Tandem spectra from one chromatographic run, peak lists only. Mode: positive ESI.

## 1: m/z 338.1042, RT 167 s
238.0403 100
256.0440 75
197.0417 49
152.0129 43
320.8656 43
122.0715 41
257.0489 40
333.0846 40
160.9932 38
184.1650 38
247.9476 38
254.0170 38
259.1345 38
236.9647 36

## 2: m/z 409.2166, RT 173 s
247.0844 100
265.0948 37
131.0371 21
248.0869 20
363.2098 11
266.0992 9
149.0494 9
157.0553 9
201.0800 7
175.0640 6
167.0582 6
129.0217 5
237.0956 5
135.0333 5

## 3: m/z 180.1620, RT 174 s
163.1333 100
107.0696 66
154.0755 34
126.0443 17
164.1372 15
145.0154 14
163.0278 13
108.0739 11
128.0580 10
175.0645 10
113.0348 8
141.0699 8
119.0525 7
147.0310 7

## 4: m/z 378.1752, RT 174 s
235.0618 100
217.0517 68
334.1437 66
335.1491 29
376.1736 26
116.9633 24
236.0735 21
147.0102 20
148.9885 18
305.1323 18
132.9584 17
190.0223 16
290.1155 15
126.9824 14

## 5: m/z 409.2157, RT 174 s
247.0844 100
265.0956 39
248.0896 19
129.0217 15
363.2047 14
167.0580 12
149.0459 11
111.0114 10
113.0283 10
219.0867 9
364.2064 9
131.0394 7
175.0627 7
157.0547 6

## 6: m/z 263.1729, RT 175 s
182.1054 100
219.0918 12
235.0636 11
183.1060 9
217.0511 8
247.0844 6
261.1328 6
232.0418 6
237.0999 6
250.0527 6
147.0849 5
119.0556 5
163.0269 5
149.0492 4

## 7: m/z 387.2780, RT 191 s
205.1308 100
206.1325 21
178.1206 10
385.2267 9
96.0547 9
355.8523 8
261.8428 7
205.2125 6
339.1315 6
350.2079 6
185.1187 6
206.1620 6
207.1480 6
209.0437 6

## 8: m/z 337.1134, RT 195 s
257.0167 100
217.9554 96
313.1450 88
335.2211 88
139.0431 83
172.0828 83
335.1774 83
172.9576 79
258.2389 79
260.9681 79

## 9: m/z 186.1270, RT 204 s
163.1143 100
145.1041 82
146.1125 47
181.9492 45
128.9377 37
184.1429 37
143.9993 33
98.9684 27

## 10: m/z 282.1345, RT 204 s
223.0936 100
224.0975 23
225.0978 11
121.0260 5
262.1742 5
182.1068 5
103.0803 4
139.1535 4
179.0026 4
247.2469 4
252.9250 4
265.2446 4
97.0666 4
133.0997 4

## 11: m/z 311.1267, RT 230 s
223.0807 100
311.1230 58
232.0869 17
105.0326 17
215.0223 11
214.0766 11
160.9925 9
269.0673 9
197.0140 8
214.1740 5
287.0721 5
179.0037 5
198.0168 5
239.9671 5

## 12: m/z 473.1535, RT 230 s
297.0645 100
279.0522 37
179.0007 32
160.9903 23
298.0653 20
197.0136 11
315.0739 10
215.0204 9
198.0152 6
281.1674 6
269.0756 6
277.1018 6
357.0817 6
473.1470 6

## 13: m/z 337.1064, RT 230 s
337.1045 100
295.0258 19
160.9905 15
266.0188 12
253.9883 10
221.9592 8
234.0539 8
312.0204 8
197.0117 7
215.0244 7
335.2140 7
105.0306 7
218.0041 7
229.9891 7

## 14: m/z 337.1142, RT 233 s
297.0601 100
197.0174 77
279.1110 77
314.0571 77
260.0120 74
123.0442 71
203.0704 71
279.0461 71
296.0374 71
217.0729 68
142.9406 65
251.0533 61
300.1358 61
332.0706 55

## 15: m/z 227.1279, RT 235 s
227.1258 100
145.9294 23
171.0674 9
139.9684 8
189.1600 8
186.9580 8
163.9403 8
225.1075 7
128.9510 7
158.9613 7
195.0930 7
204.9665 7
117.9400 7
173.9318 7

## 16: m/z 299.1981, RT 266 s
257.2462 100
182.1107 86
260.1148 49
258.2484 43
278.1298 43
105.0312 28
207.0335 28
283.1280 26
111.1216 25
239.2330 25
242.0321 25
265.2154 25
113.9647 24
149.1342 24

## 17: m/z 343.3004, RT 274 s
240.2317 100
241.2346 17
163.0749 15
105.0319 6
173.0999 5
242.2391 3
239.1946 3
242.2886 3
123.1126 3
174.0916 3
260.1241 3
319.0586 3
341.0742 3

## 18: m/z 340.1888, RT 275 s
240.2311 100
338.1096 14
163.0743 11
243.0847 9
107.0868 8
191.0652 8
111.1153 7
152.0692 6
137.0320 6
182.1389 6

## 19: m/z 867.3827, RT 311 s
453.1684 100
454.1686 20
455.1709 13
456.1694 7
596.9466 5
437.1859 4
120.0893 3
547.7626 3
162.0947 3
469.9113 3
572.9204 3
586.6883 3
230.9706 3

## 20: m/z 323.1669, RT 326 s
323.1628 100
285.2774 15
173.0961 12
118.0738 8
139.1205 7
135.1163 6
145.0615 6
257.1888 6
127.1444 6
321.2357 6
143.9955 5
149.1316 5
151.1462 5
195.1734 5

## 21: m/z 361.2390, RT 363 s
361.2343 100
163.0755 27
105.0327 12
106.0361 6
300.1724 6
245.9139 6
220.7708 5
303.8536 5
317.1797 5
342.3170 5
164.0768 4
359.2176 4

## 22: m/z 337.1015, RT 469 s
337.1053 100
213.2210 10
133.9612 8
177.0900 7

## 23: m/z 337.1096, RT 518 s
337.1053 100
335.1833 12
251.1109 8
131.9942 7
167.9253 7
202.8640 7

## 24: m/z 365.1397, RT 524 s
365.1343 100
107.9680 10
158.9638 9
163.0785 7
277.9281 6
164.0778 6
195.1208 5

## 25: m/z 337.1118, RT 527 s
317.1446 100
334.1889 100
177.1536 92
263.9028 92
123.1217 89
158.9666 89
132.9874 81
107.9652 77
198.9780 77
184.9485 73
184.8904 69
335.1851 62

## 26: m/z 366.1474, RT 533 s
184.8853 100
278.9084 100
300.8767 100
151.0974 95
212.2464 95
215.1819 95
252.8457 95
252.8773 91
351.3506 91
123.9390 86
242.8492 86

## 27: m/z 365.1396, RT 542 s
365.1362 100
243.0963 6
192.9440 6
282.9554 5
141.1092 4
151.0988 4
185.9825 4
226.9471 4
256.9149 4
112.0877 3
129.9894 3
349.3004 3
197.9741 3

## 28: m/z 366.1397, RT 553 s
366.1383 100
197.9694 21
215.0275 19
151.0927 16
210.1288 13
227.9714 13
319.3006 13
347.3044 13
362.0370 13
283.2274 13

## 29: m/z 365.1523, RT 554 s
299.1964 100
179.0903 57
192.9468 57
95.0886 55
349.2299 50
90.9832 48
107.9661 45
243.0997 38

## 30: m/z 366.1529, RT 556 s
243.0941 100
196.1246 88
135.0818 77
279.1211 77

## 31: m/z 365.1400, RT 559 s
365.1357 100
151.0950 7
243.0971 6
285.1251 5
298.8593 4
298.9211 4

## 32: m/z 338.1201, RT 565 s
293.1200 100
189.0917 92
204.1088 92
107.9630 76

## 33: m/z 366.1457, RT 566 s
362.2111 100
211.0954 91
129.9917 86
324.3151 86
243.1042 59

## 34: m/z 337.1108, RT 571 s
129.9838 100
320.1891 77
295.1144 73
184.8856 69
335.1802 54

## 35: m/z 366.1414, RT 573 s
366.1406 100
196.1780 23
184.8865 21
252.8686 21
197.9698 21
179.0961 20
248.2363 19
151.1003 18
343.1715 18

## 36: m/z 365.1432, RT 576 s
158.9612 100
184.8941 80
308.9062 80
106.0606 73
129.9848 73
151.0950 73
132.9872 70
153.0982 70
225.0210 70

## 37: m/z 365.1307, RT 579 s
365.1354 100
163.0710 7
129.9897 6
363.3094 6

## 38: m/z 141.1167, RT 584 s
141.1141 100
112.0872 37
98.0700 10
124.1118 6
121.0403 5
139.0503 5
113.0900 3

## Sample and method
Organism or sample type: Homo sapiens
MS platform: maXis
Material: skin swab
Study: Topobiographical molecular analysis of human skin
